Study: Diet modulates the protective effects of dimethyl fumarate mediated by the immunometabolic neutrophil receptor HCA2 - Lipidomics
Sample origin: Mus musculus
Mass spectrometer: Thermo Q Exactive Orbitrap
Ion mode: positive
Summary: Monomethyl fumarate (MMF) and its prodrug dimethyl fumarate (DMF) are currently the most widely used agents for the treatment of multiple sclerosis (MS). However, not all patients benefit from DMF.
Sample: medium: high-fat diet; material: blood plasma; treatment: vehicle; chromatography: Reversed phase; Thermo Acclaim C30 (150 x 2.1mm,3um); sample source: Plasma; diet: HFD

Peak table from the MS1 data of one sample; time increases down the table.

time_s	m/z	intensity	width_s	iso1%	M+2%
93	865.0499	1.0e6	13	39	-
93	250.1757	1.0e6	8	-	-
93	497.1454	9.5e5	8	-	-
93	511.1228	8.8e5	10	-	-
93	909.0746	8.3e5	10	-	-
93	843.0361	8.0e5	13	84	-
93	387.2711	7.8e5	10	-	-
93	641.0761	7.0e5	8	-	-
93	623.1311	6.0e5	10	-	-
93	561.2738	5.0e5	10	-	-
93	597.0496	4.7e5	8	-	-
93	771.4810	4.0e5	17	-	-
95	353.2272	3.3e6	16	-	-
95	501.2858	2.4e6	10	-	-
95	490.1937	2.3e6	10	-	-
95	467.2695	1.9e6	13	-	-
95	492.1903	1.5e6	10	-	-
95	369.2009	1.1e6	14	-	-
95	295.2246	1.1e6	16	-	-
95	346.0067	8.1e5	19	-	-
95	821.0223	7.8e5	13	84	-
95	335.1464	7.1e5	10	-	-
95	439.2748	6.8e5	10	-	-
95	513.3352	5.8e5	10	-	-
95	627.0702	3.6e5	16	-	-
95	689.0810	3.2e5	12	-	-
95	611.7265	3.1e5	10	-	-
97	302.1477	1.4e6	10	-	-
97	289.1050	1.2e6	10	-	-
97	389.1543	1.1e6	10	-	-
97	605.1222	9.1e5	12	-	-
97	405.1285	8.0e5	10	-	-
97	587.1507	7.2e5	9	-	-
97	776.4948	5.9e5	16	119	-
97	534.3144	5.1e5	12	-	-
97	264.1938	3.4e5	11	-	-
97	641.7474	3.3e5	12	-	-
97	607.1198	3.2e5	9	-	-
97	942.5902	3.1e5	11	95	-
97	749.4697	3.0e5	14	-	-
99	582.1959	2.6e6	14	24	90
99	603.1251	8.3e5	12	-	-
99	586.1895	8.0e5	11	-	-
99	589.1483	6.1e5	9	-	-
99	301.0959	6.0e5	11	-	-
99	368.2768	4.6e5	9	-	-
99	558.3133	3.5e5	12	-	-
99	415.2087	3.3e5	9	-	-
99	620.1692	3.1e5	11	-	-
99	739.3395	3.0e5	13	-	-
99	772.4856	2.9e5	16	-	-
99	471.2647	2.7e5	9	-	-
99	419.2374	2.7e5	9	-	-
99	844.0400	2.5e5	9	-	-
99	294.0988	2.3e5	12	-	-
102	316.1633	1.1e6	11	-	-
102	761.3224	9.0e5	12	41	24
102	769.4436	5.4e5	18	-	-
102	349.0147	4.4e5	24	-	-
102	435.2111	4.2e5	9	-	-
102	453.1643	3.3e5	11	-	-
102	303.1203	2.5e5	12	-	-
105	409.2528	2.7e6	11	24	-
105	425.2265	2.3e6	11	22	-
105	753.4706	1.1e6	22	-	-
105	513.2744	5.8e5	8	-	-
105	560.3303	5.2e5	27	-	-
105	411.2687	5.1e5	20	-	-
105	734.3853	4.1e5	13	-	-
105	536.3308	4.1e5	23	-	-
105	856.0421	3.8e5	15	-	-
105	833.5278	3.6e5	22	-	-
105	365.2743	3.4e5	8	-	-
105	542.3176	3.2e5	12	-	-
105	878.0549	2.9e5	21	-	-
105	538.3466	2.4e5	16	-	-
106	379.1274	1.7e6	12	-	-
106	358.1982	9.8e5	9	-	-
106	445.2287	2.7e5	12	-	-
106	697.1234	2.7e5	11	-	-
106	797.2975	2.7e5	11	-	-
106	343.2927	2.7e5	8	-	-
106	665.0953	2.6e5	32	-	-
109	676.1944	1.6e6	12	23	53
109	674.1974	1.1e6	12	25	-
109	848.3681	3.3e5	13	33	-
109	712.1708	2.5e5	10	-	-
111	540.3616	5.8e5	11	32	-
111	394.2915	3.5e5	10	23	-
111	834.0299	2.6e5	22	-	-
111	562.3431	2.2e5	14	-	-
111	853.3232	2.2e5	13	-	-
113	370.2917	8.9e5	10	22	-
113	337.2318	3.8e5	13	25	-
113	922.5886	2.6e5	38	-	-
116	335.2162	2.9e6	11	21	-
116	351.1900	1.6e6	9	21	8
116	415.2013	3.2e5	9	-	-
116	680.4389	3.0e5	38	28	-
118	768.1964	6.2e5	13	30	73
118	413.2838	4.5e5	13	-	-
118	277.2137	4.2e5	14	-	-
119	439.2740	4.0e6	9	30	5
119	396.3074	4.6e5	14	33	-
119	766.1990	3.6e5	13	32	-
121	347.0145	3.0e5	8	-	-
124	343.2601	2.3e5	8	-	-
126	407.1753	2.8e5	7	-	-
126	721.3292	2.8e5	10	-	-
126	293.2085	2.7e5	8	-	-
126	321.2386	2.5e5	8	-	-
126	440.3332	2.3e5	8	-	-
127	305.2448	6.9e5	10	-	-
127	514.2878	5.9e5	19	-	-
127	536.3304	4.0e5	10	-	-
127	588.3016	2.4e5	11	-	-
129	636.0794	2.8e5	33	-	-
129	860.1993	2.4e5	12	-	-
129	422.3232	2.3e5	8	-	-
131	455.2695	5.9e6	12	29	-
131	394.3285	1.6e6	15	27	-
131	372.3080	1.5e6	12	27	-
131	650.4193	2.4e5	35	-	-
133	923.0905	3.0e5	33	-	-
133	680.1051	2.5e5	26	-	-
135	492.3052	2.0e6	22	36	-
135	878.5626	5.1e5	43	53	-
135	857.0509	4.8e5	38	-	-
135	948.9235	4.8e5	9	-	-
135	834.5371	4.3e5	43	44	-
135	383.2014	3.9e5	9	-	-
135	788.9953	3.6e5	12	-	-
135	891.7989	3.4e5	16	-	-
135	935.5713	2.7e5	22	-	-
135	749.2200	2.4e5	12	-	-
138	540.3031	5.7e6	14	28	-
138	490.2877	4.3e6	13	27	-
138	739.4926	3.1e6	14	42	12
138	481.2298	1.9e6	12	33	-
138	556.2769	1.4e6	12	32	-
138	506.2618	1.2e6	12	26	-
138	500.3108	1.1e6	12	-	-
138	431.2144	1.1e6	10	-	-
138	450.2954	9.9e5	10	-	-
138	946.8307	5.0e5	10	-	-
138	813.0250	4.2e5	34	-	-
138	361.2712	4.0e5	11	-	-
140	398.3242	1.4e6	11	-	-
140	603.2895	1.2e6	11	-	-
140	621.3006	8.4e5	14	-	-
140	903.3091	7.6e5	16	-	-
140	734.2133	6.7e5	10	-	-
140	860.8702	6.4e5	8	-	-
140	745.2208	5.7e5	16	-	-
140	506.3220	5.4e5	14	-	-
140	914.3140	4.8e5	19	-	-
140	860.0387	4.5e5	14	-	-
140	904.8966	4.2e5	16	-	-
140	847.7723	3.6e5	17	-	-
140	791.0115	2.8e5	16	-	-
143	532.2776	1.2e6	9	-	-
143	936.0776	8.8e5	9	-	-
143	766.9814	7.7e5	12	-	-
143	831.5195	4.9e5	16	-	-
145	516.3040	6.0e6	12	22	-
145	582.2930	3.9e6	12	34	-
145	606.2926	3.9e6	12	32	-
145	550.3264	3.8e6	12	-	-
145	1083.6327	3.4e6	9	-	-
145	531.2461	3.1e6	9	27	-
145	957.8411	1.7e6	12	-	-
145	858.5302	1.6e6	16	-	-
145	457.2303	1.6e6	12	-	-
145	722.9557	1.6e6	12	-	-
145	959.0991	1.5e6	7	-	-
145	887.5449	1.4e6	7	-	-
145	1011.6363	1.3e6	7	-	-
145	925.8288	1.0e6	12	-	-
145	902.5569	1.0e6	7	-	-
145	733.9624	9.4e5	9	-	-
145	802.5072	6.2e5	12	-	-
145	711.6979	6.1e5	12	-	-
145	768.4956	5.7e5	9	-	-
147	1133.6500	7.4e6	12	72	-
147	1035.6347	5.9e6	7	49	-
147	1059.6348	5.3e6	12	57	-
147	913.5680	2.5e6	24	-	-
147	476.3111	2.4e6	12	-	-
147	869.2096	2.4e6	22	-	-
147	928.2442	2.3e6	22	-	-
147	881.5502	1.8e6	32	-	-
147	959.3503	1.0e6	12	-	-
147	810.8390	1.0e6	12	-	-
147	678.9304	9.7e5	12	-	-
150	512.3326	9.7e6	13	22	-
150	507.2464	4.5e6	22	-	-
150	1101.6234	3.5e6	16	-	-
150	883.8846	2.5e6	9	-	-
152	1628.9807	7.4e6	18	89	-
152	1345.8184	2.0e6	12	-	-
152	957.5941	2.0e6	27	-	-
152	884.2185	1.7e6	30	-	-
152	781.4900	1.7e6	24	-	-
152	1103.6298	1.5e6	33	-	-
156	1604.9804	6.9e6	15	110	87
156	1333.3116	4.1e6	15	153	-
156	854.5326	2.5e6	30	95	-
156	942.9209	1.9e6	16	-	-
156	869.7883	1.3e6	30	-	-
159	1001.6516	8.8e6	12	-	-
159	1558.9989	7.2e6	17	115	-
159	1022.6327	3.1e6	23	-	-
159	882.0527	2.8e6	26	-	-
159	869.5415	2.5e6	30	-	-
159	840.1927	2.4e6	23	-	-
159	1334.8186	2.1e6	15	-	-
159	903.8161	2.1e6	30	-	-
159	1074.1502	2.0e6	18	143	-
159	337.2714	2.0e6	18	-	-
159	948.9210	1.7e6	26	-	-
159	925.5733	1.7e6	27	-	-
159	902.8073	1.4e6	32	-	-
162	520.3048	1.1e7	9	-	-
162	1077.6231	5.0e6	18	94	-
162	969.6022	2.4e6	24	-	-
162	898.5567	2.0e6	35	221	-
162	825.1814	1.8e6	30	-	-
165	478.2900	8.0e6	18	-	-
165	558.2922	7.4e6	17	28	-
165	800.2525	2.9e6	23	-	-
165	892.8078	1.8e6	33	-	-
165	947.5873	1.1e6	27	96	-
167	688.7776	2.4e6	17	-	-
167	811.2587	2.2e6	22	78	-
167	810.5031	2.1e6	11	92	-
167	878.5617	1.9e6	11	-	-
167	859.7878	1.9e6	12	-	-
167	855.2835	1.6e6	21	-	-
167	925.8269	1.3e6	14	-	-
167	1066.9961	1.2e6	14	-	-
167	964.2661	1.1e6	17	-	-
167	1060.9929	1.0e6	14	-	-
170	508.3363	7.9e6	11	25	-
170	1112.6647	3.7e6	11	73	-
170	733.9631	3.3e6	22	68	-
170	778.2401	3.1e6	22	74	-
170	788.9956	2.7e6	19	118	-
170	800.0020	2.3e6	17	-	-
170	703.1182	2.1e6	11	112	-
170	833.5249	1.7e6	14	-	-
170	844.2783	1.7e6	17	-	-
170	822.2652	1.7e6	20	-	-
170	732.4692	1.6e6	11	-	-
170	949.2577	1.3e6	17	-	-
170	1022.9685	1.3e6	11	-	-
170	908.2311	1.3e6	22	-	-
170	949.5930	1.0e6	11	-	-
173	789.2464	3.9e6	22	-	-
173	957.6094	3.5e6	19	91	-
173	722.9565	3.2e6	20	-	-
173	766.9829	2.9e6	23	64	-
173	755.9756	2.9e6	17	-	-
173	673.7683	2.7e6	22	103	-
173	1001.6354	2.4e6	14	-	-
173	723.7094	2.1e6	22	-	-
173	679.1811	1.9e6	32	-	-
173	890.5597	1.7e6	20	-	-
173	934.5829	1.6e6	14	-	-
173	893.5544	1.5e6	41	152	-
173	989.2937	1.5e6	22	-	-
173	844.5286	1.4e6	17	-	-
173	717.7931	1.4e6	11	161	-
173	1024.1498	1.2e6	26	-	-
175	1139.6954	5.6e6	8	69	-
175	534.2920	5.1e6	23	25	-
175	767.2330	4.4e6	20	51	-
175	400.3392	4.4e6	11	-	-
175	1115.6956	4.3e6	11	-	-
175	777.9882	3.6e6	17	96	-
175	552.3409	3.5e6	11	-	-
175	659.0930	2.9e6	17	142	-
175	987.2811	2.7e6	31	218	-
175	959.9441	2.6e6	19	-	-
175	756.9800	2.4e6	17	-	-
175	905.5691	2.2e6	23	-	-
175	1050.6534	2.1e6	17	121	-
175	689.9371	2.0e6	26	-	-
175	974.6175	1.6e6	11	-	-
175	1046.6612	1.3e6	14	-	-
175	860.5384	1.0e6	20	-	-
178	913.9054	1.2e7	19	130	-
178	943.2567	7.8e6	23	171	-
178	957.9313	5.9e6	19	172	-
178	913.5849	5.8e6	20	106	-
178	756.4782	5.6e6	22	-	-
178	723.2073	5.1e6	22	45	-
178	935.5968	4.9e6	17	85	-
178	745.2201	4.6e6	25	53	-
178	972.6064	4.6e6	22	158	-
178	734.4647	4.6e6	25	-	-
178	756.2266	4.4e6	26	71	-
178	644.4181	3.9e6	19	94	-
178	711.9501	3.8e6	18	110	-
178	629.7425	3.5e6	17	103	-
178	744.9693	3.0e6	29	-	-
178	800.5030	2.8e6	35	69	-
178	879.5496	2.5e6	23	-	-
178	979.6228	2.5e6	22	96	-
178	688.4434	2.5e6	17	-	-
178	923.2408	2.2e6	11	-	-
178	923.5759	1.8e6	22	-	-
178	779.2465	1.7e6	20	-	-
178	861.2062	1.6e6	19	112	-
178	875.8829	1.3e6	20	125	-
178	846.5328	1.3e6	23	-	-
181	899.2302	1.3e7	29	132	-
181	928.5805	1.1e7	23	139	-
181	459.2454	1.0e7	23	21	-
181	869.5594	9.5e6	18	72	-
181	891.5710	8.0e6	18	93	-
181	811.8471	7.3e6	27	37	-
181	847.5450	7.3e6	21	97	-
181	734.2133	5.7e6	22	53	-
181	841.5328	5.7e6	29	61	-
181	825.5327	5.4e6	21	109	-
181	767.4853	5.3e6	35	60	-
181	745.4714	4.8e6	22	-	-
181	712.2014	4.8e6	26	56	-
181	871.8914	4.8e6	20	-	-
181	915.9185	4.7e6	20	-	-
181	701.1946	4.1e6	29	59	-
181	841.8698	3.9e6	32	135	-
181	812.5193	3.3e6	41	81	-
181	849.5265	3.1e6	32	105	-
181	700.9440	2.9e6	29	100	-
181	615.0666	2.8e6	20	-	-
181	767.8214	2.6e6	32	-	-
181	1081.6311	2.6e6	26	-	-
181	668.1753	2.3e6	38	-	-
181	820.1792	2.3e6	32	128	-
181	600.3916	2.2e6	14	62	-
181	1001.9571	2.1e6	17	145	-
181	678.9307	2.0e6	32	-	-
181	723.9614	1.8e6	20	103	-
181	1317.8154	1.8e6	21	117	-
181	1273.7920	1.2e6	29	-	-
184	826.1879	1.1e7	27	39	-
184	855.2039	1.1e7	32	150	-
184	426.3549	7.6e6	12	-	-
184	723.4587	6.0e6	29	31	-
184	803.5196	4.9e6	18	117	-
184	1274.8249	4.7e6	12	-	-
184	834.8538	3.7e6	18	93	-
184	690.4388	3.4e6	32	-	-
184	1295.8051	2.9e6	15	101	-
184	690.1880	2.5e6	32	-	-
184	864.2049	2.4e6	32	150	-
184	872.2257	2.4e6	23	-	-
184	798.1801	2.3e6	21	-	-
184	1339.8313	2.2e6	21	101	-
184	759.4928	2.1e6	27	-	-
184	791.1633	2.1e6	40	75	-
184	1362.3442	2.0e6	21	-	-
184	1229.7637	2.0e6	23	145	-
184	974.9543	1.9e6	21	-	-
184	765.9832	1.8e6	18	-	-
184	1026.6572	1.7e6	37	199	-
184	1164.7287	1.7e6	21	-	-
184	1251.7759	1.5e6	41	181	-
184	894.5593	1.5e6	20	-	-
184	1384.3569	1.3e6	15	-	-
184	814.8386	1.3e6	12	-	-
187	1029.6231	7.9e6	15	47	-
187	1522.4887	4.5e6	12	-	-
187	1522.9900	4.0e6	12	-	-
187	1513.0100	3.1e6	12	-	-
187	817.5170	2.4e6	18	-	-
187	782.8308	2.2e6	35	91	-
187	878.8827	1.8e6	29	-	-
191	840.5291	1.0e7	32	129	-
191	826.5238	7.5e6	29	-	-
191	811.1776	7.0e6	24	151	-
191	767.1528	3.2e6	27	63	-
191	805.5011	3.0e6	21	82	-
191	1031.6427	2.8e6	35	-	-
191	781.5057	2.8e6	15	69	-
191	1185.7382	2.6e6	24	73	-
191	1163.7252	2.0e6	18	100	-
191	1207.7500	1.7e6	18	167	-
191	1076.6777	1.4e6	18	-	-
191	690.9425	1.4e6	26	-	-
194	825.8532	1.3e7	24	34	12
194	1534.9948	7.6e6	18	101	49
194	454.2901	6.3e6	18	-	-
194	796.8369	6.1e6	29	93	-
194	781.8278	5.3e6	24	146	-
194	812.1812	3.0e6	29	71	-
194	1055.6359	2.9e6	15	-	-
194	1076.1764	2.3e6	18	-	-
194	752.4767	2.2e6	27	117	-
